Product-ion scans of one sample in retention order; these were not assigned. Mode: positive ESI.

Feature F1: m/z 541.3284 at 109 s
Product m/z,relative abundance
86.1007,4
104.1079,10
184.0686,4
321.2044,7
339.2872,4
457.1958,6
500.2110,3
504.3482,23
511.7958,5
541.3303,100

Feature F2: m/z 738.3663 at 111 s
Product m/z,relative abundance
104.1108,5
456.0848,6
485.2578,11
485.2801,20
488.1602,4
544.3391,100

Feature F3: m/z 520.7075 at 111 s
Product m/z,relative abundance
60.0823,6
86.0973,5
104.1082,15
184.0722,82
184.0940,25
218.9747,16
484.3773,17
502.3273,9
502.4010,100

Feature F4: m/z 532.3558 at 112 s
Product m/z,relative abundance
104.1053,5
146.9811,25
327.2891,37
473.0109,5
473.2634,100

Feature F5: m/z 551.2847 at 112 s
Product m/z,relative abundance
59.0681,11
60.0665,11
124.9993,5
184.0720,100
185.0775,30
254.1274,9
319.2125,31
355.2100,10
436.1696,29
522.3644,19

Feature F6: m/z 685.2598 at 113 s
Product m/z,relative abundance
116.9691,10
195.0361,100
430.0942,4
435.1611,4
435.1757,3
491.3729,7
685.2589,66

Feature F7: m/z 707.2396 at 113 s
Product m/z,relative abundance
217.0173,4
232.9828,4
324.9074,9
427.0109,78
445.0237,7
457.1509,67
513.2136,41
707.2499,100

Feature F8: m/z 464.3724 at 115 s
Product m/z,relative abundance
135.0792,11
149.0953,16
163.1465,14
187.1472,16
205.1581,30
223.1687,100
411.3252,25
429.3372,40
447.3474,64
464.3671,60

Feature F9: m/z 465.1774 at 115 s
Product m/z,relative abundance
117.0120,8
147.0254,10
195.0399,16
213.0504,29
259.0146,42
331.1305,12
377.0899,11
409.1184,17
433.1524,15
465.1791,100

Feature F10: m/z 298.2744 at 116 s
Product m/z,relative abundance
256.9653,16
298.2734,100

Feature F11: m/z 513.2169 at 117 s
Product m/z,relative abundance
184.0753,9
232.9818,12
319.1956,8
457.1500,100
513.2211,76

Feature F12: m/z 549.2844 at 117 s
Product m/z,relative abundance
59.0636,17
104.1087,2
184.0724,3
435.1673,1
489.2438,2
490.2422,3
493.2250,3
531.3652,2
547.5482,2
549.2836,100

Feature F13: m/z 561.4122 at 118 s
Product m/z,relative abundance
161.9946,4
281.1769,5
308.0926,8
309.0959,4
319.1890,2
354.0572,7
355.0556,4
502.2437,4
543.4004,4
561.4097,100

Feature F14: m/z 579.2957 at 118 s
Product m/z,relative abundance
59.0635,7
59.0773,3
229.0019,3
335.1796,3
355.2135,11
391.0066,12
465.1644,5
465.1844,6
523.1053,5
579.2943,100

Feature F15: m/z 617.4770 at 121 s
Product m/z,relative abundance
104.1096,1
195.0342,2
290.0797,2
309.0912,2
473.2639,7
513.2205,3
532.3376,17
561.2146,5
599.4617,5
617.4720,100

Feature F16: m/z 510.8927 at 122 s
Product m/z,relative abundance
86.0978,7
104.1075,28
125.0005,10
166.0646,3
184.0736,100
258.1102,4
327.2896,7
492.3460,40
493.3503,4
508.7456,7

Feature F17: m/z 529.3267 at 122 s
Product m/z,relative abundance
104.1071,13
296.0631,6
327.2859,6
335.1383,5
445.1939,5
489.2167,5
492.3383,16
492.3545,7
499.7995,5
529.3284,100

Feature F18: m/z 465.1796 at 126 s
Product m/z,relative abundance
113.0008,8
117.0111,6
147.0217,8
165.0311,5
195.0410,15
213.0529,39
259.0132,59
409.1197,9
447.1683,4
465.1807,100

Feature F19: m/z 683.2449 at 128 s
Product m/z,relative abundance
116.9682,10
195.0358,100
683.2452,65

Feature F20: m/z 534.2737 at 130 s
Product m/z,relative abundance
244.9975,5
321.0269,7
377.0918,19
433.1521,100
489.2170,6
534.2743,45

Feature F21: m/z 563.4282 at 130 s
Product m/z,relative abundance
283.1885,10
339.2511,19
377.0944,1
433.1554,2
434.1576,2
503.2051,3
503.2575,2
504.2564,3
561.5931,2
563.4266,100

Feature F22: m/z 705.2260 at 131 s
Product m/z,relative abundance
217.0181,41
455.1359,23
511.1970,95
705.2272,100

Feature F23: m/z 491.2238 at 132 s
Product m/z,relative abundance
147.0215,18
236.9792,13
322.0362,13
323.0369,39
377.0857,34
378.0964,60
378.1253,13
379.0985,100
435.1580,35
491.2219,91

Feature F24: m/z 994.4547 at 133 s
Product m/z,relative abundance
184.0730,19
321.0316,5
377.0927,15
377.1187,4
433.1520,26
489.2175,100
506.2100,5
506.2430,64
738.1827,16
994.4658,39

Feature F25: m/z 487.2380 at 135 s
Product m/z,relative abundance
146.8717,6
148.8892,5
217.0990,4
232.9813,22
235.1130,6
281.0706,4
324.9059,22
427.0128,100
445.0213,10
487.2341,15

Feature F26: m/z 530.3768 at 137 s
Product m/z,relative abundance
232.9816,31
250.9935,5
341.3040,6
471.2946,18
487.7131,3
489.2241,100
507.2351,7
530.3741,59

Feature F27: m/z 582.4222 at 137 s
Product m/z,relative abundance
184.0738,54
506.3633,8
524.3734,100
547.4420,5
582.4241,11

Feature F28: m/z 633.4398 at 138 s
Product m/z,relative abundance
299.1389,2
335.1896,2
571.2233,2
573.2380,6
573.4199,29
591.4135,2
615.3170,2
615.4307,2
617.4723,2
633.4454,100

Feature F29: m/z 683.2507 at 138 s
Product m/z,relative abundance
232.9838,5
324.9056,11
427.0121,100
445.0216,12
649.4064,4
683.2524,77

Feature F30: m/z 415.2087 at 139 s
Product m/z,relative abundance
294.2644,5
295.1957,73
295.2234,7
303.0818,9
303.1023,5
313.2039,7
355.2200,9
355.2383,5
397.1993,5
415.2054,100

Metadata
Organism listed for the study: Homo sapiens/Rattus norvegicus
Method: QTOF positive mode
Project: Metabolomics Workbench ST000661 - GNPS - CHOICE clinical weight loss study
